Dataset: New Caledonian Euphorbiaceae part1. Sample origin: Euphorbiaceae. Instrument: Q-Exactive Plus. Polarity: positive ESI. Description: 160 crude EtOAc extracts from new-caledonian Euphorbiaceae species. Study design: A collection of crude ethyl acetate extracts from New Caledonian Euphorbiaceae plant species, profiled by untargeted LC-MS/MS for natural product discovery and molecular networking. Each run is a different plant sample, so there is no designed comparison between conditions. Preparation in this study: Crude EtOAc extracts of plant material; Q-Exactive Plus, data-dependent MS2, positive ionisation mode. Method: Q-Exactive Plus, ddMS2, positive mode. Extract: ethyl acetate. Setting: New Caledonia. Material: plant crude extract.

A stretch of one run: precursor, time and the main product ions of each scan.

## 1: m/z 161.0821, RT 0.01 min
54.034 21
67.029 6
68.050 40
69.045 7
79.030 14
92.050 6
93.045 72
95.061 25
96.045 29
107.060 5
111.055 6
119.060 26
120.056 95
121.064 33
134.071 25
136.051 6
161.082 100

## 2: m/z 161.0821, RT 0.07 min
54.035 9
68.050 33
69.045 6
79.030 8
79.951 4
93.045 61
94.053 4
95.061 21
96.045 22
107.061 5
108.056 6
111.055 4
119.060 24
120.056 77
121.064 33
134.071 22
149.811 4
161.082 100

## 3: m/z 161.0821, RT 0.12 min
54.034 8
68.050 31
79.029 16
93.045 55
95.061 18
96.045 25
105.916 4
108.056 6
119.061 16
120.056 83
121.063 27
127.877 4
134.071 17
161.082 100

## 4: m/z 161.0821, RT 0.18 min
54.035 8
67.030 7
68.050 32
69.045 8
71.092 5
79.029 8
93.045 63
94.040 7
95.061 8
96.045 25
111.056 8
119.061 35
120.056 87
120.963 6
121.063 14
134.071 12
161.082 100

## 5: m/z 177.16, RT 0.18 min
51.604 5
54.360 5
61.160 5
63.837 100
96.767 10
108.787 5
121.101 9
177.164 11

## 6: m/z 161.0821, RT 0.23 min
54.034 7
65.004 6
65.007 9
68.050 40
69.045 6
79.030 16
92.050 7
93.045 71
95.061 22
96.045 21
107.061 8
108.056 6
111.055 14
119.060 19
120.056 81
121.064 25
134.071 19
161.082 100

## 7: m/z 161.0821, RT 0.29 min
67.030 7
68.050 33
69.045 6
79.030 8
92.050 5
93.045 58
95.061 21
96.044 20
107.061 7
111.056 7
119.061 22
120.056 66
121.064 23
134.071 11
161.082 100

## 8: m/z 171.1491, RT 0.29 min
55.055 6
72.045 48
83.086 11
89.071 83
171.149 100

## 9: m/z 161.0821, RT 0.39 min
54.034 19
55.959 5
67.030 8
68.050 34
85.937 4
89.108 5
92.050 6
93.045 57
94.053 5
95.061 9
96.045 26
107.060 5
119.061 20
120.056 86
121.064 29
134.071 20
161.082 100

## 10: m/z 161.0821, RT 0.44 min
54.034 15
64.896 8
64.899 12
68.050 32
69.045 6
79.029 12
92.050 4
93.045 67
95.061 18
96.045 19
107.061 4
108.056 5
111.055 13
119.060 19
120.056 76
121.064 27
134.071 15
161.082 100

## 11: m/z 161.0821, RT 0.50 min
54.034 7
64.896 26
68.050 44
69.045 7
79.030 16
92.050 5
93.045 69
94.041 5
95.061 16
96.045 19
111.056 5
119.061 22
120.056 100
121.063 24
133.065 5
134.071 10
141.090 4
161.082 92

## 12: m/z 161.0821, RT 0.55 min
54.034 11
67.030 5
68.050 35
69.045 6
79.030 12
92.050 6
93.045 66
95.061 21
96.045 26
111.056 13
119.060 21
120.056 82
121.064 23
134.071 18
161.082 100

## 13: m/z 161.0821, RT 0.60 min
66.034 5
67.030 4
68.050 38
69.045 8
79.030 7
93.045 63
95.061 18
96.045 16
107.061 9
108.056 9
119.061 10
120.056 63
121.064 25
134.071 26
161.082 100

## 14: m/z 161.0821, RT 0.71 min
54.034 5
68.050 35
69.045 9
79.029 11
88.010 5
92.049 7
93.045 73
95.061 25
96.045 28
107.061 5
119.060 22
120.056 89
121.063 28
134.071 24
161.082 100

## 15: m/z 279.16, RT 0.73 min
51.166 5
60.225 6
64.593 34
64.597 10
65.770 7
65.773 8
76.255 5
85.293 6
95.399 7
96.767 7
121.291 6
149.023 100
228.145 7

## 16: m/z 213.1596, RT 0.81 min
65.068 7
65.090 34
66.011 8
66.014 9
77.967 7
85.102 6
88.076 100
122.962 9
157.101 11
158.155 8
173.082 12
190.003 42
213.162 31

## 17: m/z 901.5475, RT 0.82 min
69.070 6
473.194 6
499.213 25
501.224 4
517.223 24
518.229 6
527.210 6
529.224 21
530.228 6
535.235 6
545.219 100
546.222 24
555.203 8
573.214 28
574.217 5
605.241 11

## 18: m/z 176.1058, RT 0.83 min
61.011 28
72.938 14
79.022 44
90.948 9
116.972 24
120.941 8
122.941 15
132.961 43
134.956 100
135.079 7
143.941 8
148.956 37
150.951 89
150.970 18
152.967 40
153.959 6
166.966 8
168.962 18

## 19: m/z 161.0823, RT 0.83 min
70.942 25
72.938 5
88.953 10
111.969 100
113.964 5
116.972 5
119.957 10
129.979 28

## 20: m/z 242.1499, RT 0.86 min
62.019 3
84.960 9
88.076 3
100.087 5
140.082 4
141.066 2
158.092 61
159.096 3
162.973 3
180.984 3
184.108 6
198.124 3
206.092 4
224.140 3
242.150 100

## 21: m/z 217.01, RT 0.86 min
61.011 11
126.103 50
139.000 5
157.011 100
185.128 5

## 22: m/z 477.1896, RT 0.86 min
126.103 12
155.985 18
196.017 43
197.024 6
198.008 8
198.032 56
216.043 9
220.028 11
223.027 8
238.038 100
239.038 8
240.054 54
252.078 6
257.056 7
264.079 8
306.101 41
336.099 74
337.102 9

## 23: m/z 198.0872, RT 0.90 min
84.081 60
109.076 44
110.060 12
110.072 4
112.076 36
126.103 22
152.082 100
153.086 6
154.097 46
198.087 8

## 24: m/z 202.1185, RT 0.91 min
58.066 11
61.011 5
84.081 6
86.035 12
118.061 30
152.082 33
170.092 35
179.954 5
184.108 89
185.112 7
202.119 100

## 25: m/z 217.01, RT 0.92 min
61.011 11
126.103 33
139.000 5
157.011 100
184.108 5

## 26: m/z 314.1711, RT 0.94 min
84.081 20
126.103 100
127.106 4
178.134 4
270.181 8
314.171 10

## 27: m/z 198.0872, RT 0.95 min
74.097 6
84.081 57
90.948 9
99.081 5
109.076 43
110.060 11
112.076 34
114.030 6
120.921 7
126.103 19
138.932 5
152.082 100
153.955 4
154.097 39
180.113 6
198.088 8

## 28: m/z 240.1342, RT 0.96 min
84.081 17
84.960 1
109.076 1
176.118 1
178.134 2
194.129 22
195.132 2
222.124 6
240.134 100

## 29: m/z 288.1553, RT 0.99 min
58.066 7
126.103 13
142.097 5
156.077 11
161.092 4
170.092 18
188.103 7
196.108 4
196.145 18
210.124 5
224.103 4
226.119 4
228.134 31
230.113 29
238.119 5
256.129 11
270.145 25
288.155 100

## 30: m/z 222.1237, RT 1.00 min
62.019 4
67.055 3
69.034 15
84.081 15
85.065 5
109.076 6
110.060 4
126.103 3
152.082 3
152.107 5
166.134 4
179.105 4
180.113 18
194.129 31
195.132 3
204.114 2
205.097 4
222.124 100
